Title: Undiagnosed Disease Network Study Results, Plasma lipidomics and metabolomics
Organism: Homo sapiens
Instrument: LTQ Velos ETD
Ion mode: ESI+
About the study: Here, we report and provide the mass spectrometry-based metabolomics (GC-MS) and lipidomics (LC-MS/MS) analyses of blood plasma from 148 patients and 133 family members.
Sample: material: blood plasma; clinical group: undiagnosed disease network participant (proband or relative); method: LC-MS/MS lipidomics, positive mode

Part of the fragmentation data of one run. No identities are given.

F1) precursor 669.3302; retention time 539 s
181.026 ... 18 | 245.094 ... 7 | 283.109 ... 12 | 313.120 ... 30 | 369.182 ... 100 | 383.197 ... 3 |
501.144 ... 4 | 557.206 ... 55 | 613.268 ... 97 | 669.330 ... 44

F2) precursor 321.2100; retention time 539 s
109.051 ... 10 | 139.062 ... 9 | 149.126 ... 8 | 179.075 ... 14 | 195.246 ... 12 | 265.210 ... 9 |
275.165 ... 17 | 285.305 ... 17 | 303.198 ... 100 | 304.301 ... 13

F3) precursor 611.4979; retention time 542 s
354.979 ... 24 | 356.030 ... 20 | 417.292 ... 29 | 418.320 ... 100 | 509.303 ... 18 | 553.306 ... 18 |
554.233 ... 26 | 558.377 ... 73 | 579.449 ... 20 | 593.438 ... 47

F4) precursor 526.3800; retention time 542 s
104.107 ... 41 | 105.110 ... 13 | 184.073 ... 100 | 185.077 ... 38 | 186.078 ... 23 | 507.364 ... 3 |
508.367 ... 11 | 526.377 ... 29

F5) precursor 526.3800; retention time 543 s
184.058 ... 28 | 185.045 ... 10 | 186.056 ... 6 | 506.413 ... 4 | 507.400 ... 56 | 508.361 ... 100

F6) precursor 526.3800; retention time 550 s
104.107 ... 43 | 105.110 ... 15 | 184.073 ... 100 | 185.077 ... 40 | 186.078 ... 26 | 343.311 ... 3 |
508.366 ... 12 | 526.377 ... 32

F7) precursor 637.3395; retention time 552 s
165.031 ... 12 | 241.063 ... 6 | 297.125 ... 11 | 337.024 ... 3 | 353.188 ... 90 | 393.087 ... 7 |
525.163 ... 9 | 525.227 ... 19 | 581.288 ... 79 | 637.343 ... 100

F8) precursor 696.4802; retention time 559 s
309.333 ... 4 | 611.199 ... 13 | 637.394 ... 5 | 638.341 ... 23 | 664.400 ... 100 | 679.268 ... 12

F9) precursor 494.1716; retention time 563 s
281.201 ... 6 | 358.377 ... 6 | 405.234 ... 9 | 419.461 ... 8 | 434.387 ... 19 | 436.312 ... 10 |
458.425 ... 7 | 475.522 ... 28 | 476.336 ... 100 | 477.367 ... 22

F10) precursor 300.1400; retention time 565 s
195.111 ... 4 | 204.187 ... 5 | 212.256 ... 12 | 215.143 ... 4 | 226.210 ... 4 | 240.115 ... 10 |
242.067 ... 8 | 264.279 ... 8 | 282.241 ... 16 | 283.287 ... 100

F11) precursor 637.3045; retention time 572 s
307.128 ... 3 | 337.033 ... 17 | 363.165 ... 4 | 393.067 ... 51 | 413.021 ... 6 | 449.124 ... 4 |
469.094 ... 12 | 525.148 ... 17 | 581.236 ... 100

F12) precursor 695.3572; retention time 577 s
184.236 ... 25 | 457.259 ... 25 | 565.256 ... 21 | 571.505 ... 32 | 597.513 ... 32 | 621.136 ... 22 |
635.424 ... 49 | 636.353 ... 20 | 637.430 ... 40 | 677.410 ... 100

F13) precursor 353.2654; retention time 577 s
123.072 ... 62 | 137.072 ... 27 | 151.041 ... 58 | 164.999 ... 32 | 179.151 ... 29 | 193.129 ... 46 |
230.053 ... 85 | 293.227 ... 41 | 317.166 ... 73 | 335.147 ... 100

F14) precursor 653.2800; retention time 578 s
329.097 ... 8 | 385.160 ... 4 | 409.063 ... 6 | 541.157 ... 29 | 597.220 ... 100 | 653.283 ... 94

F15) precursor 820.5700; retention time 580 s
184.030 ... 98 | 496.355 ... 4 | 564.376 ... 3 | 650.427 ... 100 | 720.461 ... 92 | 770.506 ... 32 |
788.621 ... 14 | 802.516 ... 18

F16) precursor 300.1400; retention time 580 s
97.027 ... 11 | 168.113 ... 13 | 197.215 ... 9 | 223.207 ... 10 | 240.278 ... 22 | 253.871 ... 20 |
258.104 ... 9 | 265.245 ... 13 | 282.231 ... 56 | 283.222 ... 100

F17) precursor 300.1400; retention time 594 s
193.914 ... 8 | 199.109 ... 5 | 230.182 ... 6 | 240.192 ... 5 | 240.952 ... 9 | 259.210 ... 5 |
278.263 ... 9 | 282.234 ... 29 | 283.152 ... 100 | 283.965 ... 8

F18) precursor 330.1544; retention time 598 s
145.191 ... 12 | 185.942 ... 28 | 198.215 ... 9 | 207.067 ... 100 | 268.294 ... 48 | 269.162 ... 9 |
272.227 ... 10 | 295.235 ... 7 | 312.109 ... 32 | 313.089 ... 32

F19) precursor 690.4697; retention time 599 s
183.953 ... 100 | 357.100 ... 3 | 549.344 ... 3 | 592.425 ... 4 | 605.104 ... 2 | 631.372 ... 4 |
634.211 ... 12 | 647.345 ... 2 | 672.523 ... 6 | 673.430 ... 9

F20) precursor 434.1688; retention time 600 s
237.013 ... 30 | 385.006 ... 100 | 416.892 ... 24

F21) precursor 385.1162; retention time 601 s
146.092 ... 3 | 147.066 ... 2 | 149.045 ... 11 | 163.060 ... 100 | 181.071 ... 19 | 237.079 ... 5 |
281.051 ... 25 | 297.046 ... 5 | 299.062 ... 17 | 385.117 ... 4

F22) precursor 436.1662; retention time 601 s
163.060 ... 13 | 165.057 ... 7 | 181.071 ... 3 | 237.079 ... 86 | 238.080 ... 30 | 239.076 ... 100 |
283.046 ... 3 | 301.060 ... 2 | 387.117 ... 5

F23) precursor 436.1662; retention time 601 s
237.038 ... 11 | 238.068 ... 5 | 239.035 ... 18 | 386.363 ... 6 | 387.089 ... 100 | 418.905 ... 26

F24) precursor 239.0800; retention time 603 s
133.074 ... 38 | 150.990 ... 19 | 178.944 ... 10 | 181.051 ... 34 | 183.179 ... 11 | 193.045 ... 37 |
203.157 ... 15 | 207.162 ... 33 | 219.190 ... 18 | 221.128 ... 100

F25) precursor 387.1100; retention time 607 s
149.045 ... 11 | 151.041 ... 6 | 163.060 ... 100 | 164.060 ... 13 | 165.057 ... 49 | 181.071 ... 17 |
183.068 ... 11 | 283.048 ... 26 | 301.059 ... 21 | 387.114 ... 6

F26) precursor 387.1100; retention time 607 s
162.965 ... 100 | 163.966 ... 28 | 164.961 ... 61 | 180.956 ... 7 | 183.006 ... 4 | 239.175 ... 3 |
281.961 ... 3 | 283.040 ... 9 | 331.059 ... 6 | 369.371 ... 2

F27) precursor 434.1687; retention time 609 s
237.056 ... 31 | 385.062 ... 100 | 415.504 ... 3 | 416.920 ... 23

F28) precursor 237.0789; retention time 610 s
123.129 ... 43 | 137.169 ... 25 | 149.011 ... 27 | 179.173 ... 42 | 181.127 ... 40 | 191.204 ... 33 |
201.079 ... 22 | 205.108 ... 42 | 210.218 ... 22 | 219.108 ... 100

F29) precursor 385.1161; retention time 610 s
147.065 ... 2 | 149.045 ... 10 | 163.061 ... 100 | 181.071 ... 18 | 237.079 ... 5 | 281.051 ... 24 |
297.046 ... 5 | 299.061 ... 17 | 385.118 ... 4

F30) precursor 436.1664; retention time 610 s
104.916 ... 5 | 151.116 ... 4 | 163.061 ... 12 | 233.040 ... 5 | 237.079 ... 69 | 238.079 ... 25 |
239.076 ... 100 | 363.881 ... 4 | 369.721 ... 4 | 393.898 ... 4

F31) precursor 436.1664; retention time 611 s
123.035 ... 3 | 237.067 ... 14 | 238.048 ... 5 | 239.066 ... 14 | 377.223 ... 2 | 386.298 ... 8 |
387.089 ... 100 | 417.348 ... 10 | 418.336 ... 20 | 419.122 ... 20

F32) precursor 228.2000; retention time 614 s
95.077 ... 3 | 97.061 ... 4 | 109.042 ... 3 | 128.995 ... 3 | 151.107 ... 3 | 175.118 ... 44 |
193.111 ... 100 | 210.244 ... 21 | 211.145 ... 98

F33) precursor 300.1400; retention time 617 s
114.138 ... 14 | 214.162 ... 10 | 225.794 ... 13 | 237.030 ... 12 | 239.830 ... 32 | 242.214 ... 16 |
255.076 ... 8 | 272.282 ... 11 | 282.234 ... 78 | 283.174 ... 100

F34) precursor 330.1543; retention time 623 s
145.110 ... 10 | 186.018 ... 28 | 207.059 ... 100 | 256.126 ... 8 | 268.239 ... 27 | 269.326 ... 10 |
270.203 ... 12 | 272.219 ... 11 | 312.365 ... 33 | 313.127 ... 17

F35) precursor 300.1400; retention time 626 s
127.911 ... 14 | 149.985 ... 24 | 168.066 ... 18 | 223.085 ... 31 | 240.143 ... 13 | 255.217 ... 23 |
264.107 ... 13 | 270.204 ... 14 | 282.156 ... 38 | 283.209 ... 100

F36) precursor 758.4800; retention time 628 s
146.982 ... 4 | 184.073 ... 14 | 281.051 ... 2 | 575.428 ... 100 | 699.422 ... 58

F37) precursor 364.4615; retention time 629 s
151.132 ... 15 | 164.150 ... 14 | 277.323 ... 31 | 288.270 ... 16 | 304.292 ... 47 | 305.309 ... 17 |
306.382 ... 25 | 308.169 ... 31 | 308.996 ... 20 | 346.409 ... 100

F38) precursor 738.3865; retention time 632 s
548.134 ... 100 | 641.005 ... 18 | 653.218 ... 19 | 678.231 ... 25 | 679.258 ... 30 | 680.377 ... 42 |
706.405 ... 39 | 719.630 ... 15 | 720.344 ... 43 | 721.446 ... 27

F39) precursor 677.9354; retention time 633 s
184.073 ... 54 | 328.834 ... 11 | 343.132 ... 10 | 357.147 ... 11 | 357.440 ... 18 | 358.149 ... 3 |
371.163 ... 8 | 375.450 ... 6 | 376.456 ... 100 | 377.460 ... 4

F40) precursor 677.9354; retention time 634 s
183.955 ... 63 | 357.305 ... 8 | 358.345 ... 100 | 376.285 ... 7 | 617.327 ... 5 | 618.279 ... 7 |
619.320 ... 7 | 659.394 ... 8 | 660.416 ... 8 | 661.351 ... 20

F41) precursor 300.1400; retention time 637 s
100.139 ... 15 | 101.090 ... 19 | 157.127 ... 22 | 167.935 ... 37 | 179.057 ... 17 | 201.239 ... 18 |
265.145 ... 20 | 272.987 ... 31 | 282.190 ... 68 | 283.186 ... 100

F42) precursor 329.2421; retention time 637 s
136.973 ... 42 | 183.053 ... 26 | 186.076 ... 38 | 196.997 ... 44 | 251.105 ... 25 | 252.994 ... 37 |
255.141 ... 88 | 268.196 ... 100 | 311.271 ... 96 | 312.264 ... 26

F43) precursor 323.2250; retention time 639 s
122.994 ... 16 | 208.983 ... 18 | 217.183 ... 9 | 262.297 ... 15 | 263.121 ... 22 | 265.125 ... 17 |
277.173 ... 9 | 295.241 ... 11 | 305.112 ... 100 | 306.047 ... 15

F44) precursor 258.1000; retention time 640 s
80.911 ... 7 | 119.023 ... 7 | 123.033 ... 7 | 135.032 ... 7 | 137.158 ... 8 | 168.011 ... 11 |
198.056 ... 8 | 216.192 ... 12 | 240.133 ... 58 | 241.097 ... 100

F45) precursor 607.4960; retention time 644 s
165.091 ... 11 | 301.141 ... 2 | 323.225 ... 100 | 329.242 ... 2 | 341.236 ... 24

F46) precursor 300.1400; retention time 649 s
150.065 ... 10 | 163.039 ... 8 | 180.111 ... 13 | 193.876 ... 10 | 200.239 ... 7 | 238.861 ... 14 |
240.141 ... 37 | 266.158 ... 29 | 282.252 ... 99 | 283.278 ... 100

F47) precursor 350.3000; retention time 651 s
115.129 ... 4 | 143.020 ... 6 | 144.078 ... 7 | 171.053 ... 100 | 216.966 ... 2 | 218.111 ... 95 |
332.269 ... 6

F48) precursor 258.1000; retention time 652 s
148.028 ... 5 | 156.002 ... 7 | 169.042 ... 7 | 196.066 ... 5 | 199.072 ... 6 | 222.060 ... 6 |
239.243 ... 9 | 240.207 ... 32 | 241.246 ... 100 | 243.028 ... 5

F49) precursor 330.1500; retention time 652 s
145.104 ... 65 | 186.058 ... 100 | 207.125 ... 5 | 258.097 ... 12 | 311.314 ... 6 | 312.298 ... 29 |
313.301 ... 7

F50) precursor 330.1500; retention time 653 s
186.084 ... 3 | 207.118 ... 19 | 255.954 ... 3 | 268.219 ... 5 | 270.158 ... 2 | 272.217 ... 4 |
284.130 ... 2 | 311.285 ... 9 | 312.244 ... 100 | 313.237 ... 30

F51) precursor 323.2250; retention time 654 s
137.038 ... 6 | 209.023 ... 7 | 235.156 ... 6 | 263.169 ... 10 | 265.234 ... 15 | 281.329 ... 6 |
287.174 ... 7 | 291.232 ... 6 | 305.186 ... 100 | 306.154 ... 19

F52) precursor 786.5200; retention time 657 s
183.914 ... 41 | 568.309 ... 27 | 650.271 ... 18 | 701.183 ... 100 | 702.049 ... 24 | 712.426 ... 17 |
727.734 ... 22 | 751.403 ... 17 | 768.405 ... 85 | 769.610 ... 19

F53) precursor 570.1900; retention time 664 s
357.036 ... 2 | 371.070 ... 14 | 372.083 ... 9 | 373.110 ... 27 | 504.922 ... 4 | 519.256 ... 2 |
520.273 ... 8 | 521.061 ... 100 | 552.488 ... 4 | 553.444 ... 8

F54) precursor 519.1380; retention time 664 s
147.066 ... 17 | 149.045 ... 54 | 221.084 ... 18 | 223.064 ... 9 | 281.051 ... 100 | 299.062 ... 62 |
326.968 ... 16 | 341.018 ... 13 | 344.976 ... 25 | 415.038 ... 25

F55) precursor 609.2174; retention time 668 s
473.152 ... 6 | 524.122 ... 12 | 535.249 ... 8 | 549.055 ... 21 | 550.974 ... 12 | 573.438 ... 22 |
577.438 ... 8 | 590.700 ... 24 | 591.397 ... 100 | 592.325 ... 25

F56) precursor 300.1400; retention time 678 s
127.007 ... 22 | 240.278 ... 26 | 244.900 ... 31 | 255.189 ... 17 | 256.197 ... 22 | 258.108 ... 26 |
264.979 ... 69 | 272.255 ... 27 | 282.223 ... 77 | 283.174 ... 100

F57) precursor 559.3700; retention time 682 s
375.259 ... 9 | 417.317 ... 18 | 447.286 ... 12 | 461.202 ... 10 | 475.290 ... 10 | 489.297 ... 9 |
503.224 ... 23 | 523.360 ... 45 | 541.373 ... 100 | 559.374 ... 37

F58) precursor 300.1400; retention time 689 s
158.011 ... 18 | 212.158 ... 22 | 225.995 ... 26 | 240.058 ... 14 | 247.000 ... 16 | 254.168 ... 25 |
265.194 ... 14 | 282.095 ... 100 | 283.243 ... 91 | 284.078 ... 15

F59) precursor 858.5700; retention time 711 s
702.569 ... 10 | 718.475 ... 10 | 722.644 ... 6 | 773.301 ... 26 | 798.520 ... 14 | 799.593 ... 12 |
801.390 ... 20 | 802.413 ... 100 | 822.510 ... 17 | 840.459 ... 54

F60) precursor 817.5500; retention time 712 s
219.109 ... 9 | 576.168 ... 100 | 631.445 ... 12 | 632.257 ... 83 | 688.209 ... 15 | 800.633 ... 2

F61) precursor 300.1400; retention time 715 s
156.102 ... 15 | 165.099 ... 27 | 179.081 ... 19 | 225.228 ... 19 | 240.033 ... 41 | 242.220 ... 25 |
256.109 ... 16 | 265.206 ... 33 | 282.171 ... 92 | 283.107 ... 100

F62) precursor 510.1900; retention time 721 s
223.052 ... 3 | 237.079 ... 100 | 238.080 ... 35 | 239.076 ... 78 | 311.098 ... 2 | 313.095 ... 3

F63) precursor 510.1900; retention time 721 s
237.046 ... 15 | 238.085 ... 8 | 239.038 ... 15 | 313.068 ... 2 | 460.262 ... 6 | 461.082 ... 100

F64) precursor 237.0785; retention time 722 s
103.958 ... 67 | 105.048 ... 10 | 123.071 ... 10 | 165.119 ... 7 | 171.060 ... 8 | 177.151 ... 23 |
179.117 ... 15 | 194.996 ... 11 | 201.062 ... 7 | 219.208 ... 100

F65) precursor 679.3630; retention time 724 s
245.090 ... 18 | 549.304 ... 15 | 594.082 ... 15 | 605.496 ... 15 | 619.473 ... 18 | 621.506 ... 17 |
623.432 ... 44 | 660.270 ... 29 | 661.486 ... 100 | 662.439 ... 78

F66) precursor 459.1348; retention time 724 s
149.045 ... 5 | 163.061 ... 19 | 181.071 ... 4 | 221.085 ... 11 | 237.079 ... 100 | 239.095 ... 3 |
281.051 ... 5 | 285.010 ... 4 | 299.062 ... 4 | 355.070 ... 11

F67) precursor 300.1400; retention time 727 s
223.095 ... 35 | 239.960 ... 66 | 240.974 ... 16 | 255.285 ... 72 | 258.166 ... 15 | 266.230 ... 20 |
269.920 ... 16 | 282.216 ... 85 | 283.279 ... 100 | 292.171 ... 15

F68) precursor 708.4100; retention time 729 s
623.306 ... 90 | 624.131 ... 66 | 647.790 ... 26 | 649.334 ... 45 | 650.420 ... 49 | 672.146 ... 30 |
673.350 ... 32 | 690.379 ... 100 | 691.488 ... 100 | 708.416 ... 83

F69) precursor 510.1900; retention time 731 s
237.079 ... 100 | 238.080 ... 32 | 239.076 ... 75 | 313.093 ... 3

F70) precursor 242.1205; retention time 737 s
123.112 ... 12 | 133.018 ... 10 | 169.036 ... 11 | 182.015 ... 58 | 183.145 ... 20 | 199.011 ... 21 |
200.061 ... 23 | 210.078 ... 9 | 223.955 ... 100 | 225.108 ... 28

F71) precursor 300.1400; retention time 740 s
136.035 ... 16 | 172.067 ... 13 | 182.997 ... 15 | 218.174 ... 31 | 238.237 ... 13 | 240.054 ... 17 |
242.147 ... 20 | 244.080 ... 100 | 282.210 ... 73 | 283.129 ... 69

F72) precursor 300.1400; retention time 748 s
142.964 ... 16 | 156.957 ... 41 | 240.069 ... 20 | 241.059 ... 17 | 244.789 ... 23 | 254.189 ... 30 |
264.136 ... 21 | 265.326 ... 16 | 282.120 ... 60 | 283.217 ... 100

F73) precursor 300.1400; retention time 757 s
114.013 ... 14 | 166.165 ... 11 | 170.984 ... 20 | 224.047 ... 15 | 229.757 ... 26 | 240.204 ... 60 |
253.102 ... 9 | 265.258 ... 10 | 282.203 ... 70 | 283.175 ... 100

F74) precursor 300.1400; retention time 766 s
133.147 ... 13 | 168.104 ... 15 | 226.191 ... 18 | 240.080 ... 32 | 242.149 ... 13 | 251.089 ... 11 |
258.104 ... 21 | 264.186 ... 33 | 282.137 ... 63 | 283.170 ... 100

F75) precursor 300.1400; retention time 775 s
98.054 ... 9 | 138.976 ... 8 | 152.044 ... 11 | 195.009 ... 8 | 237.086 ... 13 | 244.248 ... 8 |
249.039 ... 8 | 257.211 ... 8 | 282.132 ... 48 | 283.129 ... 100

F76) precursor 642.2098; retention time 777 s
149.046 ... 9 | 223.063 ... 16 | 237.079 ... 48 | 266.998 ... 12 | 281.048 ... 18 | 285.008 ... 14 |
299.060 ... 13 | 341.021 ... 11 | 355.070 ... 100 | 359.028 ... 17

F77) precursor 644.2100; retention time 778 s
133.105 ... 30 | 175.927 ... 30 | 237.080 ... 93 | 288.129 ... 34 | 355.068 ... 74 | 356.071 ... 53 |
357.068 ... 100 | 414.860 ... 29 | 433.495 ... 30

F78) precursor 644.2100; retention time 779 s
354.956 ... 24 | 356.016 ... 16 | 357.002 ... 49 | 371.154 ... 22 | 372.021 ... 19 | 373.048 ... 41 |
447.109 ... 32 | 594.441 ... 41 | 595.065 ... 100 | 609.166 ... 27

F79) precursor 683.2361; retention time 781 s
587.083 ... 25 | 597.956 ... 40 | 623.422 ... 50 | 625.489 ... 53 | 627.381 ... 39 | 651.295 ... 24 |
664.693 ... 36 | 665.466 ... 100 | 666.293 ... 34 | 674.719 ... 26

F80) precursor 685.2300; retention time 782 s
328.220 ... 18 | 430.123 ... 16 | 570.514 ... 15 | 587.126 ... 14 | 600.124 ... 24 | 625.062 ... 14 |
653.221 ... 11 | 656.384 ... 14 | 667.441 ... 83 | 668.383 ... 100

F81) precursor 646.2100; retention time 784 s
357.095 ... 29 | 359.262 ... 17 | 373.096 ... 45 | 449.201 ... 19 | 561.244 ... 18 | 586.608 ... 15 |
596.157 ... 24 | 597.169 ... 100 | 628.433 ... 22 | 629.508 ... 27

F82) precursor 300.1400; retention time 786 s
72.071 ... 12 | 140.148 ... 10 | 152.895 ... 13 | 168.063 ... 15 | 206.202 ... 11 | 237.220 ... 15 |
242.201 ... 25 | 265.331 ... 25 | 282.203 ... 93 | 283.156 ... 100

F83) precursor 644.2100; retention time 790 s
356.179 ... 22 | 357.072 ... 24 | 373.084 ... 37 | 447.172 ... 22 | 459.390 ... 25 | 594.178 ... 27 |
595.059 ... 100 | 625.705 ... 18 | 626.555 ... 31 | 627.407 ... 58

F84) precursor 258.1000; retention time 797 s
145.993 ... 7 | 183.171 ... 9 | 186.133 ... 10 | 197.801 ... 10 | 213.047 ... 13 | 216.017 ... 12 |
226.247 ... 9 | 230.153 ... 7 | 240.179 ... 29 | 241.125 ... 100

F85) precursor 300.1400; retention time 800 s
110.099 ... 9 | 200.033 ... 27 | 211.167 ... 10 | 212.165 ... 15 | 240.148 ... 6 | 259.122 ... 7 |
265.257 ... 31 | 270.188 ... 6 | 282.111 ... 60 | 283.131 ... 100

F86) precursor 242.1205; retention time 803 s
159.124 ... 5 | 182.175 ... 54 | 196.195 ... 9 | 200.089 ... 14 | 207.147 ... 9 | 214.138 ... 6 |
215.052 ... 6 | 223.124 ... 14 | 224.213 ... 100 | 225.170 ... 55

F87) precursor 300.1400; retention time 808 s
136.860 ... 10 | 142.104 ... 9 | 165.047 ... 8 | 225.119 ... 9 | 240.070 ... 35 | 264.227 ... 8 |
270.132 ... 8 | 282.043 ... 19 | 283.206 ... 100 | 300.141 ... 76

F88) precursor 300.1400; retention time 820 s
97.016 ... 13 | 114.093 ... 19 | 152.019 ... 10 | 167.989 ... 21 | 179.074 ... 13 | 240.013 ... 21 |
254.206 ... 25 | 270.113 ... 12 | 282.104 ... 40 | 283.197 ... 100

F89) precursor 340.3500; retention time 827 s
228.287 ... 3 | 242.205 ... 3 | 254.986 ... 3 | 270.257 ... 2 | 284.332 ... 3 | 303.295 ... 4 |
304.271 ... 7 | 305.289 ... 49 | 322.314 ... 13 | 323.287 ... 100

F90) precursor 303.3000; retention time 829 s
121.056 ... 42 | 135.053 ... 100 | 149.074 ... 76 | 163.104 ... 65 | 177.097 ... 51 | 191.158 ... 36 |
205.137 ... 36 | 219.197 ... 31 | 233.200 ... 33 | 247.247 ... 38

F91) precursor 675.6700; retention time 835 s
125.000 ... 3 | 184.073 ... 100 | 185.077 ... 27 | 186.077 ... 14

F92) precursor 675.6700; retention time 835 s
184.054 ... 38 | 184.981 ... 13 | 185.954 ... 6 | 303.250 ... 2 | 321.320 ... 7 | 338.261 ... 100 |
657.430 ... 8

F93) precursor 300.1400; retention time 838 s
186.005 ... 19 | 200.214 ... 18 | 223.249 ... 30 | 225.950 ... 19 | 237.273 ... 19 | 240.151 ... 34 |
244.261 ... 20 | 254.181 ... 21 | 265.200 ... 35 | 282.334 ... 100

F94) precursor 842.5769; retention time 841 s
383.076 ... 26 | 621.426 ... 35 | 624.027 ... 27 | 705.349 ... 53 | 709.225 ... 28 | 739.349 ... 57 |
757.456 ... 62 | 783.413 ... 100 | 806.383 ... 63 | 824.368 ... 49

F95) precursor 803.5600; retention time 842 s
203.067 ... 6 | 204.147 ... 5 | 219.089 ... 100 | 220.089 ... 74 | 221.073 ... 16 | 729.642 ... 5 |
730.376 ... 7 | 784.813 ... 5 | 785.695 ... 13 | 786.423 ... 25

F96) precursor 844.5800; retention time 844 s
264.178 ... 15 | 502.355 ... 15 | 520.409 ... 10 | 731.230 ... 4 | 732.411 ... 10 | 785.458 ... 63 |
786.600 ... 6 | 787.510 ... 10 | 788.329 ... 100 | 826.646 ... 7

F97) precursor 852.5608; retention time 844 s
184.217 ... 40 | 634.162 ... 100 | 635.383 ... 37 | 768.513 ... 42 | 789.327 ... 42 | 792.560 ... 55 |
793.480 ... 82 | 795.035 ... 40 | 834.616 ... 41 | 835.509 ... 46

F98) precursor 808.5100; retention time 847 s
152.007 ... 14 | 219.174 ... 9 | 220.178 ... 4 | 241.156 ... 8 | 370.174 ... 38 | 371.177 ... 27 |
588.341 ... 13 | 589.344 ... 31 | 590.347 ... 8 | 808.514 ... 100

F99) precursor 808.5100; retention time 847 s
241.069 ... 9 | 242.063 ... 5 | 370.108 ... 55 | 371.092 ... 39 | 372.085 ... 5 | 588.346 ... 47 |
589.269 ... 100 | 590.225 ... 22

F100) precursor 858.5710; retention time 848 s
422.137 ... 20 | 640.223 ... 57 | 675.513 ... 19 | 773.562 ... 16 | 798.572 ... 21 | 799.408 ... 100 |
822.452 ... 24 | 839.927 ... 18 | 840.545 ... 26 | 858.576 ... 18
